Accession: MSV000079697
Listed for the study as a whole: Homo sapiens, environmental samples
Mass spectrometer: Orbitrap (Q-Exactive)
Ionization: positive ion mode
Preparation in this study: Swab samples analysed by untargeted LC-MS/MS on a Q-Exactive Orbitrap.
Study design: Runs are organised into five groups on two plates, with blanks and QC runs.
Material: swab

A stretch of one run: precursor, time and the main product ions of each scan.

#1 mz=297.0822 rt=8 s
DOMINANT (over 60%)	283.0298
MAJOR (25 to 60%)	281.0504, 284.0358
MINOR (5 to 25%)	91.0579, 225.0464, 267.0032, 268.0042, 282.0565, 283.0018, 285.0291
TRACE (up to 5%)	83.0868, 90.0911, 114.9628, 120.9909, 193.9460, 221.0805, 226.0469, 265.0219, 269.0023, 282.0262

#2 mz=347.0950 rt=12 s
DOMINANT (over 60%)	287.0587
MAJOR (25 to 60%)	229.0014, 271.0267, 288.0638
MINOR (5 to 25%)	230.0039, 247.0153, 272.0305, 289.0602
TRACE (up to 5%)	157.1151, 227.0256, 276.7295, 326.9313

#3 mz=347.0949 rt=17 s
DOMINANT (over 60%)	287.0583
MAJOR (25 to 60%)	229.0013, 271.0271, 288.0595
MINOR (5 to 25%)	227.0246, 247.0158, 272.0311, 289.0631
TRACE (up to 5%)	284.9429

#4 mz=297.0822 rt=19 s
DOMINANT (over 60%)	283.0298
MAJOR (25 to 60%)	266.9991, 284.0308
MINOR (5 to 25%)	91.0580, 225.0471, 268.0041, 281.0560, 282.0569, 285.0292
TRACE (up to 5%)	114.9624, 161.9954, 229.0044, 251.1997, 268.9989, 283.0020

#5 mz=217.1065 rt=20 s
DOMINANT (over 60%)	111.0443, 155.0702, 173.0810, 217.1046
MINOR (5 to 25%)	83.0507, 85.0661, 87.0455, 89.0608, 101.0611, 129.0562, 129.0710, 130.0333, 156.0754, 174.0859, 199.0977, 202.0792
TRACE (up to 5%)	79.1040, 83.0870, 90.8716, 105.0906, 113.0616, 145.1031, 154.1511, 185.8554

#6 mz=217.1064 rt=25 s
DOMINANT (over 60%)	111.0444, 155.0703, 173.0808, 217.1047
MINOR (5 to 25%)	83.0505, 87.0454, 89.0608, 101.0611, 112.0485, 129.0562, 129.0709, 156.0755, 174.0862, 199.0978, 202.0807
TRACE (up to 5%)	76.9800, 82.9355, 83.0872, 127.0596, 127.0765, 130.0331, 141.0014, 203.1454

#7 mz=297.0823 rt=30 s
DOMINANT (over 60%)	283.0298
MAJOR (25 to 60%)	267.0036, 281.0504, 284.0305
MINOR (5 to 25%)	91.0580, 225.0427, 265.0211, 268.0042, 282.0567, 283.0021, 285.0304
TRACE (up to 5%)	97.1025, 114.9626, 148.0316, 151.1140, 227.0247, 269.0011, 282.0292

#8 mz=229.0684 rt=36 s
DOMINANT (over 60%)	229.0683
MAJOR (25 to 60%)	84.9602, 192.9107, 210.9212
MINOR (5 to 25%)	102.9717, 158.1178, 174.9000, 200.9217, 202.0181, 220.9090
TRACE (up to 5%)	81.0712, 86.0975, 95.0868, 102.0928, 109.1021, 111.0454, 120.9824, 123.1181, 129.9969, 134.0802, 140.1445, 190.9181, 200.9054, 218.9319

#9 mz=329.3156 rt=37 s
DOMINANT (over 60%)	102.0917
MINOR (5 to 25%)	172.1721, 264.8773, 329.3162
TRACE (up to 5%)	84.0820, 98.9850, 103.0960, 111.8791, 184.1716, 198.0231, 208.8860, 226.8974, 236.8812, 266.8773, 282.8874

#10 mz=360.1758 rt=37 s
DOMINANT (over 60%)	102.0918, 260.1126
MAJOR (25 to 60%)	123.1184, 220.0856, 232.9315, 250.9423
MINOR (5 to 25%)	79.0248, 81.0713, 84.9611, 85.0659, 176.0980, 187.0616, 203.0576, 204.0884, 244.1200, 262.1314, 338.8613

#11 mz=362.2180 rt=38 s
DOMINANT (over 60%)	102.0918, 362.2164
MINOR (5 to 25%)	123.1185, 149.0250, 204.0881, 232.9321, 244.1213, 262.1319
TRACE (up to 5%)	81.0710, 89.9555, 94.8712, 243.9769, 338.8566

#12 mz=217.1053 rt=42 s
DOMINANT (over 60%)	194.9435, 217.1051
MAJOR (25 to 60%)	155.0701, 173.0814, 189.0068, 207.0180
MINOR (5 to 25%)	84.9608, 101.0612, 102.0929, 111.0456, 142.1239, 157.0264, 172.9549, 174.9929, 176.9348, 191.0617, 193.0039, 195.9457, 200.1672, 212.9566
TRACE (up to 5%)	83.0504, 89.0607, 118.0880, 156.0768, 158.0301, 189.0455, 193.9498, 209.0718

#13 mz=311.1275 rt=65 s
DOMINANT (over 60%)	216.0542
MINOR (5 to 25%)	84.9611, 188.0620, 198.0470, 217.0615, 234.0648
TRACE (up to 5%)	89.0607, 127.1123, 141.0147, 149.8316, 206.0724, 230.1431, 248.9027, 282.2353

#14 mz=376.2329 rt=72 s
DOMINANT (over 60%)	376.2326
MAJOR (25 to 60%)	186.0788, 258.1373, 276.1452
MINOR (5 to 25%)	102.0925, 204.0882, 220.7915, 223.7650, 232.1599, 244.1199, 258.1126

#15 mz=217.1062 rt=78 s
DOMINANT (over 60%)	194.9435
MAJOR (25 to 60%)	155.0703, 217.1052
MINOR (5 to 25%)	84.9607, 87.0452, 111.0455, 129.0554, 143.0356, 173.0809, 176.9351, 193.9498, 195.9468, 212.9576
TRACE (up to 5%)	83.0503, 89.0612, 95.0866, 99.0453, 101.0610, 130.0335, 133.0176, 156.0757, 159.0672, 172.9545, 190.9663, 212.8261

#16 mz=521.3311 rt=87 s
DOMINANT (over 60%)	102.0917, 485.3589
MAJOR (25 to 60%)	486.3617
MINOR (5 to 25%)	302.2010
TRACE (up to 5%)	84.0819, 84.9725, 103.0842, 123.1188, 167.0773, 184.1728, 487.3691

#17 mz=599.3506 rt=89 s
DOMINANT (over 60%)	102.0929, 485.3580
MINOR (5 to 25%)	123.1186, 302.1991, 486.3712, 538.9233
TRACE (up to 5%)	238.9461

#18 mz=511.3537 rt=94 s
DOMINANT (over 60%)	511.3556
MINOR (5 to 25%)	84.0821, 123.1184, 128.0896, 328.1921
TRACE (up to 5%)	102.0926, 105.8568, 119.9223, 146.1006, 166.1606, 508.1860

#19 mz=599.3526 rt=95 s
DOMINANT (over 60%)	102.0918, 485.3580
MAJOR (25 to 60%)	486.3616
MINOR (5 to 25%)	184.1724, 302.1967
TRACE (up to 5%)	93.0474, 103.0954, 123.1181, 437.8583, 445.8050, 485.2941, 487.3701, 526.3322

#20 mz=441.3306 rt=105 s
DOMINANT (over 60%)	102.0918, 441.3324
MINOR (5 to 25%)	123.1183, 140.1450
TRACE (up to 5%)	84.0820, 92.1229, 103.0961, 123.1104, 128.1087, 235.7436, 257.0561, 258.1743, 261.9861, 335.3079

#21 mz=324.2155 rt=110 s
DOMINANT (over 60%)	102.0918
MINOR (5 to 25%)	123.1185, 142.0518, 193.1417, 202.1082, 224.9429
TRACE (up to 5%)	75.0126, 81.0709, 84.0822, 93.0718, 124.0408, 128.1085, 184.1717, 206.9301

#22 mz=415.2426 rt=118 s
DOMINANT (over 60%)	201.1232, 415.2433
MAJOR (25 to 60%)	102.0928, 123.1185
MINOR (5 to 25%)	84.0822, 126.0562, 144.0671, 158.0830, 202.1292, 215.1422
TRACE (up to 5%)	81.0710, 101.8803, 115.0403, 334.6785, 389.6776

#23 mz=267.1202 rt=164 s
DOMINANT (over 60%)	193.0835
MAJOR (25 to 60%)	245.0733
MINOR (5 to 25%)	89.0608, 95.0868, 98.9854, 105.0344, 123.0434, 123.0815, 125.0221, 133.0875, 135.0819, 165.0917, 194.0898, 195.1006, 209.1194, 227.0626, 245.0485, 249.1503, 263.0844
TRACE (up to 5%)	97.0661, 109.0663, 111.0451, 121.1023, 179.1299, 183.0650, 189.1298, 220.9093, 244.8888

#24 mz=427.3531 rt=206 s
DOMINANT (over 60%)	327.2637, 427.3531
MAJOR (25 to 60%)	270.2107
MINOR (5 to 25%)	84.0821, 102.0919, 123.0432, 123.1184, 184.1718, 226.1839, 269.2243, 287.2374, 328.2740
TRACE (up to 5%)	81.0709, 85.0660, 179.1061, 180.1770, 181.0860, 185.1754, 247.1046, 252.1984, 271.2134

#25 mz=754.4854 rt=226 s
DOMINANT (over 60%)	102.0929
MAJOR (25 to 60%)	123.1186, 202.1105, 385.2784, 754.4811
MINOR (5 to 25%)	84.0822, 128.1084, 145.0511, 184.1714, 278.1946, 371.2229
TRACE (up to 5%)	81.0707, 201.9471, 261.8820, 324.2205, 376.0771, 438.1291, 453.3014

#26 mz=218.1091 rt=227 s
DOMINANT (over 60%)	218.1088
MAJOR (25 to 60%)	203.0857
MINOR (5 to 25%)	172.9543, 177.0940, 204.0914
TRACE (up to 5%)	84.9610, 87.0454, 91.0046, 105.0351, 154.9436, 155.0716, 163.0769, 164.0838, 173.0828, 177.0801, 202.0804, 203.1454

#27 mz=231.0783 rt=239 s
DOMINANT (over 60%)	175.0155, 212.1644
MINOR (5 to 25%)	84.9611, 91.0555, 100.0408, 130.1609, 133.0664, 149.1342, 151.1500, 156.1019, 176.0217, 213.1713
TRACE (up to 5%)	81.0713, 83.0868, 95.0501, 95.0870, 101.0605, 109.1021, 111.0817, 121.1030, 124.0884, 157.1067, 158.9294, 174.1297, 175.1727, 189.1151, 215.1662, 222.9459

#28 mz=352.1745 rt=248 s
DOMINANT (over 60%)	212.0529
MAJOR (25 to 60%)	230.1402, 352.1740
MINOR (5 to 25%)	81.0710, 115.0406, 123.1172, 155.0336, 183.0290, 213.0587, 305.1411, 307.1180
TRACE (up to 5%)	80.9492, 83.0503, 97.0656, 102.0923, 107.0872, 123.0811, 124.0889, 148.0882, 306.1423

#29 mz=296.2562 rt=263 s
DOMINANT (over 60%)	296.2559
MINOR (5 to 25%)	133.0648, 232.9281, 250.9384
TRACE (up to 5%)	81.0710, 83.0506, 84.8982, 84.9609, 87.0453, 89.0609, 95.0868, 109.1022, 121.1027, 123.0816, 123.1180, 134.0694, 137.0979, 176.9402, 195.1406, 204.9350, 214.9206, 279.1979

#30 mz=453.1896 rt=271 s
DOMINANT (over 60%)	453.1886
MINOR (5 to 25%)	123.1185, 413.2752
TRACE (up to 5%)	97.0657, 100.8503, 101.0612, 168.1405, 297.8304

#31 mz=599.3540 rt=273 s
DOMINANT (over 60%)	230.1387
MAJOR (25 to 60%)	123.1170, 202.1104, 371.2170, 599.3533
MINOR (5 to 25%)	81.0713, 84.0818, 102.0928, 129.0564, 173.0831, 216.1266, 231.1433, 324.2222
TRACE (up to 5%)	79.8864, 80.0018, 95.0865, 101.0245, 124.1216, 229.0229, 324.1880, 350.3851, 372.2252

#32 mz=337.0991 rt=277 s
DOMINANT (over 60%)	337.1031
MAJOR (25 to 60%)	98.9768, 149.0729
MINOR (5 to 25%)	112.9925, 116.9874, 148.1867, 149.0614, 251.0634, 296.1534, 302.1852

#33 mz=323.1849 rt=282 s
DOMINANT (over 60%)	163.1117
MAJOR (25 to 60%)	257.1122
MINOR (5 to 25%)	81.0711, 83.0503, 95.0868, 101.0612, 101.9895, 109.1026, 123.0815, 123.1181, 149.0250, 149.0607, 156.1678, 161.0829, 164.1173, 166.0885, 191.1062, 206.9318, 222.1517, 224.9416, 267.1253, 305.2165
TRACE (up to 5%)	97.0657, 105.0711

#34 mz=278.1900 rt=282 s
DOMINANT (over 60%)	91.0559, 105.0717, 149.0257, 233.1366
MAJOR (25 to 60%)	117.0718, 191.0889, 234.1397
MINOR (5 to 25%)	84.0824, 107.0509, 133.0672, 155.0880, 166.0891, 178.0802, 204.0956, 205.1016, 218.1125, 233.1107, 235.1733
TRACE (up to 5%)	80.9492, 92.0589, 109.1027, 118.0748, 129.0711, 149.0612, 179.0875, 222.1517, 231.1209, 236.1759

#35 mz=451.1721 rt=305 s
DOMINANT (over 60%)	451.1708
TRACE (up to 5%)	95.0868, 123.0437, 241.0866, 279.1285, 301.1069, 306.2938, 317.1059, 320.9536, 323.1627, 385.1338

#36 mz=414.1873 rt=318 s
DOMINANT (over 60%)	119.0858
MAJOR (25 to 60%)	100.0220, 116.0167, 242.9874
MINOR (5 to 25%)	120.0905, 133.0649, 135.0807, 299.0500, 300.0528, 383.1439
TRACE (up to 5%)	91.0553, 95.0866, 107.0872, 109.1023, 117.0214, 123.0816, 123.1177, 129.0559, 159.0214, 179.9892, 208.0227, 243.1185, 243.9931, 257.0796, 259.1729, 341.1376, 384.1543, 414.1921

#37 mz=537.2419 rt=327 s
DOMINANT (over 60%)	199.0213, 321.1302, 368.1312
MAJOR (25 to 60%)	490.2432, 537.2412
MINOR (5 to 25%)	123.1181, 136.0539, 200.0274, 322.1404, 345.2441, 368.0879, 369.1418, 443.2484, 491.2495
TRACE (up to 5%)	81.0713, 89.0609, 96.9426, 145.9021, 167.0561, 242.8434, 299.0613, 323.1129, 418.8036

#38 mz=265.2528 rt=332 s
DOMINANT (over 60%)	81.0705, 83.0861, 95.0860, 97.1016, 98.9857, 109.1015, 247.2419
MAJOR (25 to 60%)	121.1029, 123.1170, 135.1185, 149.1346, 225.1276
MINOR (5 to 25%)	79.0555, 85.0662, 85.1025, 93.0713, 97.0662, 107.0859, 111.0818, 111.1171, 131.0355, 137.1342, 151.1501, 155.0876, 163.1482, 177.1640, 191.1824, 248.2464

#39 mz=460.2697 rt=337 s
DOMINANT (over 60%)	119.0857
MAJOR (25 to 60%)	135.0806
MINOR (5 to 25%)	107.0872, 120.0905, 415.2218
TRACE (up to 5%)	81.0710, 85.0296, 89.0612, 95.0866, 109.1025, 111.0451, 123.1182, 129.0560, 133.0663, 136.0854, 147.0669, 249.0493, 281.1414, 303.1673, 315.1992, 321.2447, 343.2258, 357.2139, 416.2211, 421.1736, 447.3570

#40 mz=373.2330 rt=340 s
DOMINANT (over 60%)	90.9771, 327.2268
MINOR (5 to 25%)	328.2301, 373.2315
TRACE (up to 5%)	81.0705, 83.0861, 95.0858, 97.1016, 109.1018, 123.1168, 123.9644, 329.2425

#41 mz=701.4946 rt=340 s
DOMINANT (over 60%)	327.2268, 373.2323
MAJOR (25 to 60%)	90.9772
MINOR (5 to 25%)	328.2303, 374.2355
TRACE (up to 5%)	89.0602, 133.0862, 329.2339, 351.2507, 352.2542, 375.2386

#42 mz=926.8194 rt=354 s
DOMINANT (over 60%)	89.0602, 95.0174, 147.0474
MAJOR (25 to 60%)	87.0456, 133.0877
MINOR (5 to 25%)	77.0063, 78.0304, 91.0588, 115.0769, 117.0926, 121.0329, 145.0694, 167.8045, 169.0360, 175.1354, 177.1133, 189.0958, 191.0756, 195.0526, 225.0444, 299.0654, 309.2834, 340.9156, 355.0759, 435.0662, 545.4152, 605.5018, 864.7557

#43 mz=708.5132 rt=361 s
DOMINANT (over 60%)	495.2657
MAJOR (25 to 60%)	439.2031, 496.2685, 551.3283, 607.3899, 608.3958, 663.4515, 664.4553
MINOR (5 to 25%)	89.0611, 327.0837, 383.1404, 384.1500, 440.2063, 552.3303, 665.4747
TRACE (up to 5%)	85.0773, 96.9726, 117.0920, 301.8910, 496.2006, 497.2797, 501.3817, 553.3410, 609.4016

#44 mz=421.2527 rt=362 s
DOMINANT (over 60%)	357.2085
MAJOR (25 to 60%)	171.1379, 358.2122, 375.2179
MINOR (5 to 25%)	89.0609, 149.0235, 174.9925, 177.0064, 189.0085, 335.1666, 337.1814, 339.1975, 353.1841, 355.1929, 359.2101, 376.2292, 377.2266
TRACE (up to 5%)	95.0869, 172.1431, 173.0125, 195.0688, 195.1251, 336.1721, 338.1910, 340.2042, 341.2031, 356.2037, 380.2324

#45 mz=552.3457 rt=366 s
DOMINANT (over 60%)	193.1587
MAJOR (25 to 60%)	165.0910, 221.1538
MINOR (5 to 25%)	121.1028, 135.1187, 137.0980, 194.1646, 332.2041, 339.1045, 355.0755, 404.2127, 451.2302, 460.2784
TRACE (up to 5%)	78.1088, 85.0772, 89.0611, 91.0585, 112.0884, 139.8978, 222.1599, 231.0795, 285.0117, 497.2233

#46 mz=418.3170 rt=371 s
DOMINANT (over 60%)	85.1026, 149.0234
MAJOR (25 to 60%)	171.1403
MINOR (5 to 25%)	81.0708, 95.0868
TRACE (up to 5%)	109.1021

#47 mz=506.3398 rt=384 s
DOMINANT (over 60%)	363.1717
MAJOR (25 to 60%)	251.0466, 307.1091, 364.1750, 419.2342
MINOR (5 to 25%)	252.0500, 308.1124, 420.2375, 475.2969, 476.3009
TRACE (up to 5%)	251.0217, 307.0754, 363.1093, 365.1861, 421.2475, 477.3120

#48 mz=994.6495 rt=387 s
DOMINANT (over 60%)	363.1717, 520.3555
MAJOR (25 to 60%)	225.0463, 239.0954, 307.1147, 419.2354, 475.2974, 521.3697
MINOR (5 to 25%)	91.0584, 95.0173, 112.0884, 147.0484, 167.0578, 240.0990, 248.0844, 251.0479, 299.0659, 308.1155, 364.1808, 476.3035
TRACE (up to 5%)	75.0823

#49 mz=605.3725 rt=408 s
DOMINANT (over 60%)	85.0766
MINOR (5 to 25%)	87.0452, 131.0831, 177.1303, 207.1038, 263.1663
TRACE (up to 5%)	86.0805, 131.0735, 139.0595, 304.1076, 350.7326, 367.3534, 384.8582, 415.0989, 438.1653, 453.4184, 479.8949

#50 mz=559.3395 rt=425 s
DOMINANT (over 60%)	222.9646, 279.0271
MINOR (5 to 25%)	95.0504, 127.0212, 128.9246, 204.9542, 223.9704, 278.9992, 280.0300, 281.0235, 335.0894
TRACE (up to 5%)	85.0774, 149.0981, 151.1130, 181.0696, 183.0860, 188.9794, 222.9444, 224.9630, 254.2866, 261.0206, 336.0963

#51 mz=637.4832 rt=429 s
DOMINANT (over 60%)	233.1899, 619.4706
MAJOR (25 to 60%)	563.4098, 620.4755
MINOR (5 to 25%)	177.1302, 191.1097, 219.1049, 234.1945, 237.1161, 273.1883, 293.1571, 295.1738, 349.2166, 377.2156, 395.2253, 405.3055, 433.2829, 451.2956, 564.4232, 621.4869
TRACE (up to 5%)	237.0937, 275.1664, 296.1771, 350.2249, 351.2351, 379.2666, 423.2924, 434.2804
